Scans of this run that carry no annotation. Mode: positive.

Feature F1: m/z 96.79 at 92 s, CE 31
55.09 | 24 / 69.14 | 100

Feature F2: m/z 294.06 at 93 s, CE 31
276.28 | 100

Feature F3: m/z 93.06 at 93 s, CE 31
93.08 | 100

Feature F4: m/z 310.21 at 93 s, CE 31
98.17 | 4 / 116.07 | 11 / 126.02 | 16 / 195.00 | 31 / 213.12 | 100 / 214.15 | 4

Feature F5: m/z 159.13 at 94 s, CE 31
99.17 | 100 / 100.10 | 65 / 117.09 | 10 / 141.04 | 21

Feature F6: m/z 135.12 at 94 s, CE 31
89.11 | 100

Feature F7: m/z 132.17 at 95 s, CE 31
86.15 | 100

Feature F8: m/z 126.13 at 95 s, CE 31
109.19 | 100

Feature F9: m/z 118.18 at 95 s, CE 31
72.10 | 100 / 100.11 | 5

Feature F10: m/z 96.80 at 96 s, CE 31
55.16 | 26 / 67.08 | 13 / 68.10 | 5 / 69.20 | 100 / 79.15 | 94

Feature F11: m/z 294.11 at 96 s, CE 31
276.17 | 100

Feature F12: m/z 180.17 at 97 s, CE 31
110.14 | 31 / 133.08 | 38 / 134.09 | 51 / 135.14 | 36 / 136.15 | 5 / 137.08 | 100 / 138.15 | 10 / 145.04 | 4 / 152.23 | 6 / 160.99 | 6 / 162.15 | 43 / 163.13 | 69 / 165.14 | 11 / 180.17 | 61

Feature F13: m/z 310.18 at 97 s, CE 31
98.18 | 4 / 116.16 | 10 / 126.00 | 16 / 195.06 | 31 / 213.13 | 100 / 214.13 | 5

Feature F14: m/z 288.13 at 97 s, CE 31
270.10 | 100

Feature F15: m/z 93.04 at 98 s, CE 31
57.15 | 13 / 75.06 | 100

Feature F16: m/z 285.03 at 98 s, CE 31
153.11 | 100

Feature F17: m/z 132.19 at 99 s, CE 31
86.13 | 100

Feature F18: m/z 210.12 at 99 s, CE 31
148.10 | 23 / 150.08 | 11 / 164.06 | 24 / 166.12 | 52 / 167.13 | 7 / 177.99 | 11 / 182.08 | 100 / 183.16 | 8 / 192.04 | 41 / 193.13 | 4

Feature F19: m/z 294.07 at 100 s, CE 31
276.11 | 100

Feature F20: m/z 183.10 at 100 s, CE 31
126.04 | 5 / 135.18 | 5 / 136.11 | 6 / 155.01 | 100 / 156.14 | 6 / 163.97 | 6 / 165.08 | 6

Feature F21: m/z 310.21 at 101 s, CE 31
116.11 | 9 / 126.03 | 16 / 195.01 | 32 / 213.13 | 100 / 214.16 | 5

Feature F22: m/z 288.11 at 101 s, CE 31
270.12 | 100

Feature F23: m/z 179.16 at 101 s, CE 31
133.09 | 13 / 147.02 | 8 / 150.09 | 7 / 151.06 | 13 / 161.20 | 9 / 162.07 | 100 / 163.06 | 11 / 179.06 | 13

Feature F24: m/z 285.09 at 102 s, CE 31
153.05 | 100

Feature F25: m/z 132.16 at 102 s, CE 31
86.11 | 100

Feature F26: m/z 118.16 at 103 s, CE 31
72.10 | 100 / 100.14 | 4

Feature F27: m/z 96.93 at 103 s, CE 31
55.20 | 36 / 67.26 | 9 / 69.08 | 92 / 79.14 | 100 / 97.21 | 7

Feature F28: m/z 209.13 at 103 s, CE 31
192.17 | 100

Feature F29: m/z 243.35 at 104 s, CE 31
123.16 | 5 / 173.27 | 9 / 193.25 | 100 / 215.14 | 12

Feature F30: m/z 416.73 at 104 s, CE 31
146.20 | 5 / 192.14 | 18 / 209.09 | 100 / 286.96 | 10 / 370.04 | 5 / 370.93 | 4 / 397.91 | 9 / 399.07 | 10 / 403.06 | 4 / 406.81 | 5

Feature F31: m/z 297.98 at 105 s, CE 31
152.11 | 100

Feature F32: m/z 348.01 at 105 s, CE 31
285.03 | 22 / 302.11 | 19 / 313.09 | 6 / 329.26 | 16 / 330.15 | 100 / 331.03 | 31

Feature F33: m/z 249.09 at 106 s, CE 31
120.12 | 21 / 144.05 | 30 / 161.06 | 23 / 202.97 | 11 / 207.08 | 26 / 231.01 | 100

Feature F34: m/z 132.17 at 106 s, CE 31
86.22 | 100

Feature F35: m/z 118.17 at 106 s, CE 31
72.09 | 100

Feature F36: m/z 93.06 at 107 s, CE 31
57.22 | 4 / 75.11 | 100

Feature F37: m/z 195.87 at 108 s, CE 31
70.10 | 8 / 89.15 | 19 / 133.11 | 21 / 137.15 | 4 / 138.19 | 5 / 151.07 | 7 / 154.10 | 14 / 163.90 | 100 / 177.04 | 14 / 178.05 | 33 / 179.06 | 5

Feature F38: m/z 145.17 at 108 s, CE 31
85.10 | 100 / 86.19 | 7 / 99.07 | 9 / 103.19 | 5 / 126.35 | 10 / 127.08 | 64

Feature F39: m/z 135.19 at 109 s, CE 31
89.14 | 100

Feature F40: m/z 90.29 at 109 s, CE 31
61.89 | 50 / 72.07 | 100 / 73.20 | 5

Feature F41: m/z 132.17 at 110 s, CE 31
86.13 | 100

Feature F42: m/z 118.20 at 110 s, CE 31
72.09 | 100

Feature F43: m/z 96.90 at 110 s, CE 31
55.16 | 49 / 69.16 | 71 / 79.15 | 100 / 97.17 | 9

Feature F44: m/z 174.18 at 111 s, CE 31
127.18 | 24 / 128.16 | 100 / 129.15 | 4

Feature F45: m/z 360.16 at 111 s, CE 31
180.15 | 4 / 198.06 | 100

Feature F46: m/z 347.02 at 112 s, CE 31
128.20 | 4 / 174.25 | 100

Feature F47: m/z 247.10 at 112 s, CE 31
72.13 | 13 / 118.16 | 100 / 184.18 | 5 / 229.05 | 8 / 230.08 | 32

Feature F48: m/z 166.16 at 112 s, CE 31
120.11 | 100 / 148.99 | 4

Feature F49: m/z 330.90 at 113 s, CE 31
120.12 | 6 / 166.07 | 100

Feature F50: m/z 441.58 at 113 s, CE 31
166.20 | 36 / 167.20 | 18 / 223.17 | 13 / 227.27 | 23 / 261.01 | 13 / 275.16 | 21 / 276.04 | 23 / 280.21 | 21 / 295.22 | 20 / 303.98 | 13 / 340.85 | 13 / 343.36 | 23 / 358.29 | 30 / 380.45 | 18 / 395.11 | 22 / 395.96 | 13 / 396.79 | 24 / 404.57 | 16 / 408.90 | 33 / 411.93 | 16 / 414.29 | 25 / 417.64 | 30 / 423.16 | 69 / 424.10 | 100 / 425.30 | 13 / 428.57 | 24 / 432.38 | 48 / 435.16 | 19

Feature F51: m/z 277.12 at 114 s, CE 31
147.09 | 100 / 259.12 | 28

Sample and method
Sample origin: Rattus norvegicus
Mass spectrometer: Thermo Q Exactive Orbitrap
Method: positive mode, reversed phase C18-PFP
Material: brain tissue
Run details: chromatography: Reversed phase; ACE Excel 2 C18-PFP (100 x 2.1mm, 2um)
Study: Cocaine administration and withdrawal
Repository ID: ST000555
